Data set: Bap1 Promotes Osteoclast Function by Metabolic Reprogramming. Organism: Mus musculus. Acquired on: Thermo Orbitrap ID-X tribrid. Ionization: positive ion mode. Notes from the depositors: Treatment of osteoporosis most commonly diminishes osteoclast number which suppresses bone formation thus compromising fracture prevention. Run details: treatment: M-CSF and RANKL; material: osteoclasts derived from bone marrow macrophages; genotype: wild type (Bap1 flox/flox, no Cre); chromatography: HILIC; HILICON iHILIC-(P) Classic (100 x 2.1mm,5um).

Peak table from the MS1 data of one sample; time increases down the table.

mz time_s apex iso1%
74.096 755 2.9e4 -
234.918 755 1.3e4 -
111.080 755 5.8e3 -
113.035 755 3.1e3 -
302.896 755 3.1e3 -
132.077 757 3.2e4 -
162.113 757 4.3e3 -
161.082 757 3.9e3 -
163.087 757 3.8e3 -
220.133 757 3.4e3 -
146.071 757 3.3e3 -
227.128 757 3.3e3 -
175.119 757 3.2e3 -
193.122 757 3.0e3 -
168.946 759 9.5e3 -
326.873 759 4.9e3 -
220.118 759 4.1e3 -
155.107 759 3.8e3 -
179.093 759 3.3e3 -
145.979 759 3.2e3 -
102.128 761 5.8e4 -
171.149 763 1.2e4 -
342.876 763 4.6e3 -
141.091 763 4.4e3 -
135.055 763 4.2e3 -
153.066 763 4.0e3 -
139.112 763 3.7e3 -
237.148 763 3.5e3 -
124.041 763 3.1e3 -
114.066 765 6.5e4 -
616.827 765 8.3e3 -
405.200 765 3.5e3 -
183.061 765 3.2e3 -
462.845 767 1.3e4 -
202.925 767 8.8e3 -
680.765 767 3.4e3 -
199.152 767 3.2e3 -
198.953 769 7.6e4 -
111.080 769 6.1e3 -
540.822 769 5.1e3 -
135.092 769 4.0e3 -
72.044 769 3.2e3 -
119.086 769 3.2e3 -
89.035 771 3.5e3 -
154.098 771 3.2e3 -
202.968 771 3.1e3 -
124.051 771 3.0e3 -
588.838 771 3.0e3 -
454.829 771 3.0e3 -
129.077 773 8.5e3 -
97.065 773 6.8e3 -
125.096 773 3.6e3 -
121.040 773 3.0e3 -
132.121 775 3.8e3 -
128.954 776 5.6e4 -
638.809 776 5.3e3 -
302.884 776 4.8e3 -
269.211 776 4.6e3 -
181.122 776 4.1e3 -
220.935 778 1.1e5 -
198.953 778 8.4e4 -
660.791 778 5.5e3 -
257.933 778 4.2e3 -
101.060 778 3.9e3 -
324.866 778 3.8e3 -
115.050 778 3.4e3 -
770.809 782 3.6e3 -
299.004 782 3.3e3 -
115.070 784 3.8e3 -
106.086 784 3.7e3 -
123.055 788 1.7e5 -
138.091 788 1.7e5 -
83.060 788 3.9e4 -
147.092 788 3.7e3 -
89.035 788 3.3e3 -
147.055 788 3.2e3 -
188.176 790 7.5e4 10
136.062 790 5.9e4 -
171.149 790 1.9e4 -
85.040 790 3.8e3 -
169.076 790 3.7e3 -
142.098 790 3.0e3 -
198.953 792 8.8e4 -
518.840 792 4.0e3 -
302.927 792 3.9e3 -
224.950 792 3.2e3 -
88.051 792 3.1e3 -
100.076 794 2.9e4 -
171.102 794 3.3e3 -
114.066 796 6.9e4 -
83.060 796 3.5e4 -
168.077 796 4.6e3 -
187.108 796 3.8e3 -
636.801 796 3.2e3 -
128.954 798 4.8e4 -
291.272 798 3.9e3 -
224.165 798 3.6e3 -
215.128 798 3.5e3 -
726.845 798 3.4e3 -
145.979 798 3.1e3 -
135.092 799 3.9e3 -
432.238 799 3.9e3 -
103.131 801 3.9e3 -
212.164 801 3.3e3 -
132.077 803 5.2e3 -
119.060 803 3.9e3 -
89.060 803 3.6e3 -
164.082 803 3.2e3 -
182.092 803 3.1e3 -
115.087 805 6.1e4 -
157.028 805 3.3e3 -
166.123 805 3.2e3 -
171.076 805 3.0e3 -
113.060 807 4.1e3 -
162.076 807 3.6e3 -
124.084 809 3.7e3 -
228.159 809 3.5e3 -
184.133 809 3.5e3 -
270.148 809 3.0e3 -
410.041 809 3.0e3 -
257.150 811 4.8e3 -
262.238 811 4.0e3 -
382.903 811 3.7e3 -
412.865 811 3.6e3 -
204.138 811 3.2e3 -
202.925 813 9.6e3 -
111.080 813 6.3e3 -
411.918 813 3.5e3 -
227.128 813 3.1e3 -
137.107 813 3.0e3 -
136.112 815 4.9e3 -
302.976 815 3.4e3 -
146.981 817 1.4e5 -
182.118 817 3.6e3 -
239.164 817 3.3e3 -
119.086 819 4.5e3 -
106.065 819 3.0e3 -
115.087 821 6.2e4 7
102.128 821 4.4e4 -
658.784 821 3.5e3 -
126.077 823 6.6e3 -
132.121 823 4.1e3 -
113.035 823 4.0e3 -
195.088 823 3.6e3 -
147.055 823 3.5e3 -
227.201 823 3.0e3 -
171.113 824 6.5e4 -
146.118 826 3.5e3 -
69.045 828 6.3e3 -
473.265 828 4.0e3 -
121.040 828 3.1e3 -
299.004 830 3.4e3 -
138.103 830 3.3e3 -
198.953 832 1.1e5 -
173.479 832 3.4e4 -
276.196 832 2.5e4 24
173.477 832 2.4e4 -
572.863 832 1.9e4 -
194.085 832 1.4e4 -
500.830 832 1.1e4 -
111.080 832 1.0e4 -
244.191 832 9.6e3 -
460.837 832 8.8e3 -
150.091 832 8.6e3 -
280.994 832 8.5e3 -
415.902 832 7.3e3 -
180.102 832 7.2e3 -
220.133 832 7.0e3 -
173.082 832 6.9e3 -
160.097 832 6.9e3 -
95.086 832 6.8e3 -
141.114 832 6.8e3 -
418.868 832 6.6e3 -
252.144 832 6.6e3 -
636.800 832 6.2e3 -
308.091 832 6.0e3 -
281.948 832 6.0e3 -
149.023 832 5.9e3 -
99.044 832 5.9e3 -
161.096 832 5.4e3 -
278.211 832 5.2e3 -
134.096 832 5.0e3 -
101.107 832 4.9e3 -
171.113 836 5.7e4 -
111.080 836 5.1e3 -
103.131 836 3.3e3 -
214.927 836 3.1e3 -
142.098 838 3.1e3 -
92.037 840 7.2e4 -
164.082 840 3.7e3 -
90.091 842 2.7e4 -
520.816 844 3.1e3 -
172.133 844 3.0e3 -
132.077 846 3.7e3 -
199.987 846 3.3e3 -
343.145 848 4.3e4 24
748.827 850 4.1e3 -
393.920 852 7.5e3 -
685.282 852 3.1e3 -
131.118 854 4.4e4 -
